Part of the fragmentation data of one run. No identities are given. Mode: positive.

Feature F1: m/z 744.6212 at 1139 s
m/z:135.137 | height:6 / m/z:251.274 | height:9 /
m/z:253.142 | height:9 / m/z:279.319 | height:7 /
m/z:305.158 | height:11 / m/z:325.337 | height:6 /
m/z:367.139 | height:7 / m/z:603.626 | height:100 /
m/z:604.634 | height:48 / m/z:605.633 | height:27

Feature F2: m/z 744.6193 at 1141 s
m/z:135.138 | height:7 / m/z:149.156 | height:6 /
m/z:151.170 | height:6 / m/z:171.089 | height:7 /
m/z:294.338 | height:7 / m/z:354.358 | height:6 /
m/z:355.197 | height:7 / m/z:603.630 | height:100 /
m/z:604.634 | height:37 / m/z:605.636 | height:17

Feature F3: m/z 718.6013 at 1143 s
m/z:107.100 | height:7 / m/z:135.140 | height:7 /
m/z:139.168 | height:5 / m/z:239.278 | height:9 /
m/z:265.296 | height:7 / m/z:575.595 | height:34 /
m/z:576.598 | height:21 / m/z:577.607 | height:100 /
m/z:578.608 | height:45 / m/z:579.619 | height:9

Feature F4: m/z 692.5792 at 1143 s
m/z:95.100 | height:10 / m/z:135.100 | height:12 /
m/z:219.243 | height:15 / m/z:239.270 | height:34 /
m/z:254.291 | height:10 / m/z:270.287 | height:10 /
m/z:280.320 | height:11 / m/z:549.577 | height:100 /
m/z:550.574 | height:41 / m/z:551.584 | height:35

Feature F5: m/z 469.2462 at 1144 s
m/z:137.079 | height:71 / m/z:139.096 | height:76 /
m/z:176.110 | height:77 / m/z:183.181 | height:67 /
m/z:187.186 | height:68 / m/z:194.157 | height:68 /
m/z:206.117 | height:65 / m/z:323.094 | height:67 /
m/z:342.231 | height:65 / m/z:423.271 | height:100

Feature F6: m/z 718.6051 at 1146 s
m/z:121.119 | height:6 / m/z:123.134 | height:6 /
m/z:237.255 | height:6 / m/z:282.326 | height:5 /
m/z:339.348 | height:7 / m/z:368.157 | height:6 /
m/z:575.593 | height:18 / m/z:576.591 | height:12 /
m/z:577.612 | height:100 / m/z:578.618 | height:38

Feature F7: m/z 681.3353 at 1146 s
m/z:179.137 | height:55 / m/z:251.163 | height:45 /
m/z:355.207 | height:38 / m/z:545.349 | height:46 /
m/z:589.341 | height:37 / m/z:591.370 | height:100 /
m/z:592.373 | height:44 / m/z:592.399 | height:39 /
m/z:635.365 | height:38 / m/z:679.535 | height:39

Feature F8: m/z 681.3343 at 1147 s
m/z:133.109 | height:14 / m/z:173.075 | height:16 /
m/z:231.018 | height:14 / m/z:235.123 | height:14 /
m/z:337.288 | height:16 / m/z:351.264 | height:22 /
m/z:591.370 | height:100 / m/z:592.377 | height:53 /
m/z:635.364 | height:39 / m/z:636.376 | height:21

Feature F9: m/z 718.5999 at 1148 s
m/z:95.101 | height:5 / m/z:109.114 | height:7 /
m/z:265.299 | height:11 / m/z:280.312 | height:6 /
m/z:339.350 | height:5 / m/z:575.596 | height:33 /
m/z:576.604 | height:18 / m/z:577.611 | height:100 /
m/z:578.615 | height:44 / m/z:579.615 | height:17

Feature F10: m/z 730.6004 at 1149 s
m/z:95.098 | height:6 / m/z:135.135 | height:8 /
m/z:149.151 | height:8 / m/z:265.292 | height:12 /
m/z:294.324 | height:10 / m/z:586.572 | height:5 /
m/z:589.608 | height:100 / m/z:590.606 | height:26 /
m/z:591.607 | height:8 / m/z:592.627 | height:6

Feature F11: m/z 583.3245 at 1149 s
m/z:162.079 | height:48 / m/z:245.129 | height:100 /
m/z:253.202 | height:44 / m/z:293.252 | height:43 /
m/z:328.998 | height:48 / m/z:423.277 | height:50 /
m/z:520.337 | height:42 / m/z:537.346 | height:47 /
m/z:558.099 | height:67 / m/z:580.483 | height:46

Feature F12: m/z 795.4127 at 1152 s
m/z:97.083 | height:38 / m/z:145.166 | height:45 /
m/z:232.133 | height:40 / m/z:234.148 | height:36 /
m/z:247.197 | height:36 / m/z:288.195 | height:47 /
m/z:365.166 | height:57 / m/z:703.489 | height:38 /
m/z:705.466 | height:100 / m/z:749.447 | height:73

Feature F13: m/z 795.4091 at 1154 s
m/z:341.388 | height:52 / m/z:371.166 | height:52 /
m/z:382.325 | height:66 / m/z:385.336 | height:61 /
m/z:466.162 | height:57 / m/z:659.450 | height:73 /
m/z:705.439 | height:100 / m/z:706.451 | height:75 /
m/z:746.896 | height:52 / m/z:749.440 | height:84

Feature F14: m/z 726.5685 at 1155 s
m/z:97.077 | height:11 / m/z:120.983 | height:31 /
m/z:127.075 | height:11 / m/z:164.038 | height:15 /
m/z:427.286 | height:13 / m/z:563.600 | height:18 /
m/z:564.576 | height:12 / m/z:585.571 | height:27 /
m/z:589.611 | height:100 / m/z:683.570 | height:11

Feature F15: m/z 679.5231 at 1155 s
m/z:111.094 | height:47 / m/z:169.107 | height:41 /
m/z:172.057 | height:39 / m/z:191.097 | height:42 /
m/z:194.163 | height:39 / m/z:221.186 | height:49 /
m/z:294.262 | height:39 / m/z:591.368 | height:50 /
m/z:677.406 | height:62 / m/z:677.557 | height:100

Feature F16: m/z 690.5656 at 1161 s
m/z:237.142 | height:6 / m/z:237.257 | height:10 /
m/z:239.271 | height:14 / m/z:280.305 | height:8 /
m/z:312.301 | height:7 / m/z:313.323 | height:6 /
m/z:549.575 | height:100 / m/z:550.579 | height:35 /
m/z:551.592 | height:51 / m/z:552.600 | height:12

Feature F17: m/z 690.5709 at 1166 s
m/z:115.091 | height:12 / m/z:237.258 | height:14 /
m/z:280.311 | height:13 / m/z:313.339 | height:10 /
m/z:371.221 | height:11 / m/z:548.262 | height:14 /
m/z:549.577 | height:100 / m/z:550.579 | height:35 /
m/z:551.587 | height:73 / m/z:552.595 | height:9

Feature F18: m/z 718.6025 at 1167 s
m/z:95.099 | height:6 / m/z:135.138 | height:6 /
m/z:239.272 | height:8 / m/z:265.296 | height:11 /
m/z:339.338 | height:7 / m/z:575.587 | height:18 /
m/z:576.603 | height:10 / m/z:577.610 | height:100 /
m/z:578.611 | height:36 / m/z:579.620 | height:12

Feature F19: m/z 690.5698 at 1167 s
m/z:237.253 | height:17 / m/z:238.261 | height:9 /
m/z:239.280 | height:11 / m/z:311.316 | height:10 /
m/z:319.360 | height:9 / m/z:549.575 | height:100 /
m/z:550.579 | height:23 / m/z:551.588 | height:72 /
m/z:552.604 | height:10 / m/z:553.604 | height:11

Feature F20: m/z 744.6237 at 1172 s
m/z:95.097 | height:5 / m/z:107.108 | height:6 /
m/z:121.120 | height:5 / m/z:164.027 | height:5 /
m/z:177.185 | height:5 / m/z:294.319 | height:8 /
m/z:603.628 | height:100 / m/z:604.634 | height:38 /
m/z:605.643 | height:12 / m/z:741.567 | height:5

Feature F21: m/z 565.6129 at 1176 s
m/z:281.343 | height:20 / m/z:282.322 | height:100 /
m/z:283.326 | height:17 / m/z:284.332 | height:8 /
m/z:299.349 | height:18 / m/z:307.203 | height:10 /
m/z:309.374 | height:9 / m/z:310.363 | height:59 /
m/z:327.398 | height:14 / m/z:477.285 | height:10

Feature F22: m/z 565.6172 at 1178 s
m/z:281.340 | height:22 / m/z:282.324 | height:100 /
m/z:283.325 | height:18 / m/z:299.349 | height:32 /
m/z:309.374 | height:23 / m/z:310.360 | height:84 /
m/z:311.359 | height:30 / m/z:325.146 | height:14 /
m/z:327.386 | height:25 / m/z:563.451 | height:14

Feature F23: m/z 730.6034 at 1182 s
m/z:120.980 | height:7 / m/z:149.144 | height:7 /
m/z:197.098 | height:6 / m/z:248.274 | height:6 /
m/z:265.278 | height:7 / m/z:424.255 | height:6 /
m/z:589.572 | height:100 / m/z:590.574 | height:57 /
m/z:591.586 | height:10 / m/z:727.525 | height:7

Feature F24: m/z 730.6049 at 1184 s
m/z:95.095 | height:8 / m/z:109.112 | height:6 /
m/z:164.027 | height:7 / m/z:265.275 | height:15 /
m/z:267.283 | height:6 / m/z:325.303 | height:9 /
m/z:554.050 | height:9 / m/z:589.575 | height:100 /
m/z:590.579 | height:30 / m/z:591.586 | height:15

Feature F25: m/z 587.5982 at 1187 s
m/z:149.070 | height:8 / m/z:215.126 | height:8 /
m/z:216.166 | height:10 / m/z:243.080 | height:10 /
m/z:279.103 | height:9 / m/z:316.151 | height:11 /
m/z:354.142 | height:8 / m/z:456.023 | height:8 /
m/z:558.068 | height:27 / m/z:587.606 | height:100

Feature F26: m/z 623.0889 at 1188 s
m/z:331.980 | height:11 / m/z:394.005 | height:19 /
m/z:414.014 | height:10 / m/z:416.011 | height:13 /
m/z:476.037 | height:17 / m/z:478.032 | height:25 /
m/z:540.053 | height:84 / m/z:541.053 | height:12 /
m/z:558.065 | height:25 / m/z:623.088 | height:100

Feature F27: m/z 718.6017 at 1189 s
m/z:109.110 | height:6 / m/z:209.090 | height:6 /
m/z:239.265 | height:7 / m/z:265.280 | height:9 /
m/z:282.304 | height:5 / m/z:313.295 | height:7 /
m/z:376.138 | height:5 / m/z:575.549 | height:23 /
m/z:577.567 | height:100 / m/z:578.566 | height:17

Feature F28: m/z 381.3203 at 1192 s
m/z:112.087 | height:20 / m/z:169.086 | height:21 /
m/z:180.115 | height:28 / m/z:206.142 | height:22 /
m/z:225.181 | height:24 / m/z:234.128 | height:55 /
m/z:235.142 | height:36 / m/z:291.198 | height:52 /
m/z:308.219 | height:26 / m/z:336.259 | height:100

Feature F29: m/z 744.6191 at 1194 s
m/z:97.113 | height:9 / m/z:149.142 | height:11 /
m/z:181.116 | height:8 / m/z:183.209 | height:7 /
m/z:254.099 | height:8 / m/z:295.154 | height:7 /
m/z:325.302 | height:11 / m/z:603.590 | height:100 /
m/z:604.589 | height:27 / m/z:605.599 | height:9

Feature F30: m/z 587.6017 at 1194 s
m/z:105.004 | height:9 / m/z:114.106 | height:7 /
m/z:220.158 | height:9 / m/z:261.084 | height:9 /
m/z:305.274 | height:7 / m/z:329.010 | height:7 /
m/z:363.212 | height:7 / m/z:457.055 | height:7 /
m/z:558.070 | height:12 / m/z:587.599 | height:100

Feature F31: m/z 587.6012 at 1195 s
m/z:123.055 | height:6 / m/z:133.092 | height:6 /
m/z:151.086 | height:7 / m/z:164.939 | height:11 /
m/z:297.135 | height:7 / m/z:353.253 | height:6 /
m/z:389.316 | height:6 / m/z:456.029 | height:6 /
m/z:558.068 | height:11 / m/z:587.604 | height:100

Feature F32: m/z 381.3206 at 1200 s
m/z:112.083 | height:12 / m/z:180.118 | height:11 /
m/z:225.181 | height:18 / m/z:234.134 | height:21 /
m/z:279.200 | height:20 / m/z:291.196 | height:53 /
m/z:336.258 | height:61 / m/z:337.264 | height:15 /
m/z:343.248 | height:12 / m/z:381.319 | height:100

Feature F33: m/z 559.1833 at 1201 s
m/z:185.001 | height:8 / m/z:198.095 | height:7 /
m/z:224.093 | height:8 / m/z:285.041 | height:9 /
m/z:289.024 | height:7 / m/z:301.088 | height:11 /
m/z:357.090 | height:24 / m/z:444.312 | height:8 /
m/z:557.537 | height:9 / m/z:559.184 | height:100

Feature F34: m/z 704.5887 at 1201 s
m/z:169.169 | height:7 / m/z:251.059 | height:8 /
m/z:294.300 | height:10 / m/z:295.305 | height:8 /
m/z:302.096 | height:9 / m/z:325.322 | height:7 /
m/z:373.996 | height:7 / m/z:563.555 | height:100 /
m/z:564.565 | height:31 / m/z:565.562 | height:14

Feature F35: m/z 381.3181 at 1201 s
m/z:126.105 | height:13 / m/z:178.102 | height:25 /
m/z:206.134 | height:20 / m/z:234.135 | height:38 /
m/z:279.194 | height:24 / m/z:291.196 | height:56 /
m/z:292.193 | height:19 / m/z:336.262 | height:62 /
m/z:337.259 | height:14 / m/z:381.323 | height:100

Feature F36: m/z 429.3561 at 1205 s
m/z:137.085 | height:3 / m/z:142.063 | height:3 /
m/z:158.977 | height:13 / m/z:159.030 | height:3 /
m/z:233.098 | height:5 / m/z:298.193 | height:5 /
m/z:316.119 | height:4 / m/z:369.252 | height:3 /
m/z:427.345 | height:16 / m/z:429.357 | height:100

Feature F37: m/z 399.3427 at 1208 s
m/z:100.085 | height:6 / m/z:198.006 | height:7 /
m/z:239.116 | height:6 / m/z:241.074 | height:7 /
m/z:263.189 | height:7 / m/z:279.197 | height:6 /
m/z:291.202 | height:12 / m/z:312.994 | height:6 /
m/z:397.330 | height:7 / m/z:399.345 | height:100

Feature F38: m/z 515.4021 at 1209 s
m/z:131.020 | height:14 / m/z:132.998 | height:7 /
m/z:159.011 | height:7 / m/z:172.991 | height:7 /
m/z:175.047 | height:31 / m/z:176.083 | height:11 /
m/z:236.991 | height:7 / m/z:251.058 | height:18 /
m/z:377.269 | height:7 / m/z:515.400 | height:100

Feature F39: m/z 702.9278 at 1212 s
m/z:158.977 | height:23 / m/z:226.971 | height:100 /
m/z:227.974 | height:4 / m/z:294.964 | height:3 /
m/z:336.962 | height:3 / m/z:341.038 | height:2 /
m/z:362.963 | height:12 / m/z:430.959 | height:5 /
m/z:563.550 | height:3 / m/z:564.572 | height:3

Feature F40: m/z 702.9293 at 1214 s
m/z:158.977 | height:29 / m/z:161.034 | height:3 /
m/z:200.969 | height:2 / m/z:226.972 | height:100 /
m/z:227.972 | height:4 / m/z:228.975 | height:6 /
m/z:362.958 | height:20 / m/z:377.288 | height:2 /
m/z:430.955 | height:4 / m/z:563.555 | height:4

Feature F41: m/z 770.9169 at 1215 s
m/z:158.978 | height:12 / m/z:159.980 | height:2 /
m/z:216.941 | height:2 / m/z:226.971 | height:100 /
m/z:227.977 | height:4 / m/z:294.962 | height:4 /
m/z:362.956 | height:26 / m/z:363.960 | height:2 /
m/z:430.949 | height:13 / m/z:498.946 | height:4

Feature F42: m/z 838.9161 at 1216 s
m/z:158.979 | height:10 / m/z:218.944 | height:2 /
m/z:226.971 | height:100 / m/z:294.968 | height:9 /
m/z:362.958 | height:45 / m/z:430.953 | height:41 /
m/z:431.967 | height:2 / m/z:498.946 | height:5 /
m/z:513.272 | height:2 / m/z:566.932 | height:5

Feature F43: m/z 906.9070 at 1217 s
m/z:158.981 | height:8 / m/z:226.972 | height:100 /
m/z:227.971 | height:5 / m/z:294.965 | height:8 /
m/z:362.961 | height:50 / m/z:430.953 | height:45 /
m/z:432.945 | height:3 / m/z:498.945 | height:13 /
m/z:566.938 | height:9 / m/z:634.944 | height:3

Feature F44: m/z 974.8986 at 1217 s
m/z:158.976 | height:6 / m/z:226.971 | height:100 /
m/z:294.968 | height:10 / m/z:362.959 | height:67 /
m/z:430.951 | height:78 / m/z:498.949 | height:26 /
m/z:566.937 | height:19 / m/z:567.941 | height:6 /
m/z:634.940 | height:11 / m/z:702.928 | height:6

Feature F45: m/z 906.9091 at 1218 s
m/z:158.978 | height:12 / m/z:226.972 | height:100 /
m/z:227.974 | height:3 / m/z:294.968 | height:9 /
m/z:362.960 | height:44 / m/z:430.952 | height:55 /
m/z:431.953 | height:3 / m/z:498.948 | height:18 /
m/z:566.934 | height:11 / m/z:702.941 | height:4

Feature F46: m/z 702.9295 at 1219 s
m/z:158.977 | height:21 / m/z:226.971 | height:100 /
m/z:227.975 | height:2 / m/z:228.983 | height:2 /
m/z:294.968 | height:3 / m/z:362.959 | height:11 /
m/z:363.968 | height:2 / m/z:430.948 | height:4 /
m/z:498.952 | height:1 / m/z:563.554 | height:2

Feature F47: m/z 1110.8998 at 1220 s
m/z:158.977 | height:17 / m/z:226.971 | height:95 /
m/z:362.955 | height:81 / m/z:430.953 | height:100 /
m/z:431.950 | height:15 / m/z:498.941 | height:62 /
m/z:566.938 | height:66 / m/z:634.927 | height:33 /
m/z:702.923 | height:40 / m/z:770.922 | height:23

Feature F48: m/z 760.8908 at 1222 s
m/z:158.974 | height:19 / m/z:216.944 | height:49 /
m/z:218.940 | height:19 / m/z:226.972 | height:100 /
m/z:336.954 | height:9 / m/z:352.930 | height:25 /
m/z:354.924 | height:12 / m/z:362.959 | height:11 /
m/z:420.928 | height:15 / m/z:430.950 | height:14

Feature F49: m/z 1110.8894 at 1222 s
m/z:158.979 | height:10 / m/z:226.971 | height:100 /
m/z:242.948 | height:19 / m/z:294.970 | height:13 /
m/z:362.960 | height:60 / m/z:430.951 | height:63 /
m/z:498.948 | height:20 / m/z:566.944 | height:38 /
m/z:702.930 | height:21 / m/z:770.926 | height:18

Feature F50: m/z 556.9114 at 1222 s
m/z:158.980 | height:62 / m/z:215.042 | height:7 /
m/z:216.942 | height:39 / m/z:218.938 | height:11 /
m/z:226.974 | height:100 / m/z:236.094 | height:7 /
m/z:355.004 | height:7 / m/z:517.331 | height:7 /
m/z:554.406 | height:19 / m/z:555.083 | height:7

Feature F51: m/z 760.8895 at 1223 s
m/z:158.980 | height:29 / m/z:216.943 | height:31 /
m/z:218.939 | height:17 / m/z:226.971 | height:100 /
m/z:242.949 | height:9 / m/z:294.965 | height:12 /
m/z:352.936 | height:22 / m/z:362.960 | height:14 /
m/z:420.911 | height:19 / m/z:422.923 | height:16

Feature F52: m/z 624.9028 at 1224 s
m/z:158.978 | height:4 / m/z:200.969 | height:3 /
m/z:216.943 | height:5 / m/z:226.971 | height:8 /
m/z:351.994 | height:3 / m/z:478.030 | height:6 /
m/z:540.054 | height:13 / m/z:558.063 | height:3 /
m/z:622.084 | height:100 / m/z:623.085 | height:17

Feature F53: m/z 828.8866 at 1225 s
m/z:158.977 | height:16 / m/z:216.944 | height:33 /
m/z:218.942 | height:8 / m/z:226.971 | height:100 /
m/z:352.926 | height:21 / m/z:362.960 | height:39 /
m/z:420.925 | height:13 / m/z:430.955 | height:19 /
m/z:488.923 | height:10 / m/z:762.558 | height:8

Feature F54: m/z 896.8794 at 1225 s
m/z:216.942 | height:13 / m/z:226.972 | height:100 /
m/z:242.944 | height:14 / m/z:352.928 | height:30 /
m/z:354.932 | height:10 / m/z:362.962 | height:32 /
m/z:420.923 | height:31 / m/z:430.962 | height:20 /
m/z:488.914 | height:23 / m/z:563.573 | height:12

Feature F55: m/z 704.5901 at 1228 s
m/z:140.083 | height:8 / m/z:158.974 | height:6 /
m/z:159.977 | height:6 / m/z:226.974 | height:35 /
m/z:239.256 | height:6 / m/z:282.305 | height:7 /
m/z:362.956 | height:6 / m/z:563.556 | height:100 /
m/z:564.558 | height:29 / m/z:565.557 | height:6

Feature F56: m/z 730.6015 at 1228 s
m/z:140.080 | height:20 / m/z:164.020 | height:17 /
m/z:226.976 | height:21 / m/z:294.306 | height:25 /
m/z:589.575 | height:100 / m/z:590.579 | height:57 /
m/z:591.583 | height:17 / m/z:592.607 | height:13 /
m/z:595.025 | height:11 / m/z:727.567 | height:13

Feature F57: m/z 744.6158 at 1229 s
m/z:157.118 | height:9 / m/z:200.962 | height:9 /
m/z:216.940 | height:13 / m/z:226.970 | height:11 /
m/z:229.192 | height:9 / m/z:441.060 | height:9 /
m/z:603.590 | height:100 / m/z:604.598 | height:50 /
m/z:605.591 | height:19 / m/z:741.591 | height:10

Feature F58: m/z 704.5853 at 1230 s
m/z:109.116 | height:4 / m/z:135.129 | height:7 /
m/z:226.969 | height:5 / m/z:239.257 | height:13 /
m/z:294.309 | height:4 / m/z:313.309 | height:4 /
m/z:530.765 | height:4 / m/z:563.554 | height:100 /
m/z:564.558 | height:45 / m/z:565.561 | height:9

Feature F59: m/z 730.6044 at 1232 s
m/z:97.107 | height:9 / m/z:121.114 | height:9 /
m/z:158.979 | height:12 / m/z:251.261 | height:9 /
m/z:325.306 | height:12 / m/z:418.048 | height:10 /
m/z:524.655 | height:9 / m/z:589.570 | height:100 /
m/z:590.595 | height:25 / m/z:591.578 | height:9

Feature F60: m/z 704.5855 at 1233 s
m/z:221.247 | height:8 / m/z:233.252 | height:10 /
m/z:354.086 | height:8 / m/z:522.083 | height:11 /
m/z:540.257 | height:9 / m/z:563.557 | height:100 /
m/z:564.558 | height:73 / m/z:565.563 | height:14 /
m/z:622.087 | height:12 / m/z:656.776 | height:8

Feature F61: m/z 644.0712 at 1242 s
m/z:168.076 | height:10 / m/z:327.088 | height:10 /
m/z:418.868 | height:10 / m/z:470.000 | height:10 /
m/z:494.966 | height:11 / m/z:504.531 | height:11 /
m/z:517.312 | height:9 / m/z:550.245 | height:9 /
m/z:622.088 | height:14 / m/z:644.076 | height:100

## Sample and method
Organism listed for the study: Colostethus panamansis
Acquired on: maXis
Medium: R2A broth
Setting: dorsal skin
Extract: ethyl acetate
Title: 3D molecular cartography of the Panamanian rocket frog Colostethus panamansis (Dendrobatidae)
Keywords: Colostethus panamansis, 3D molecular cartography, skin-associated bacteria
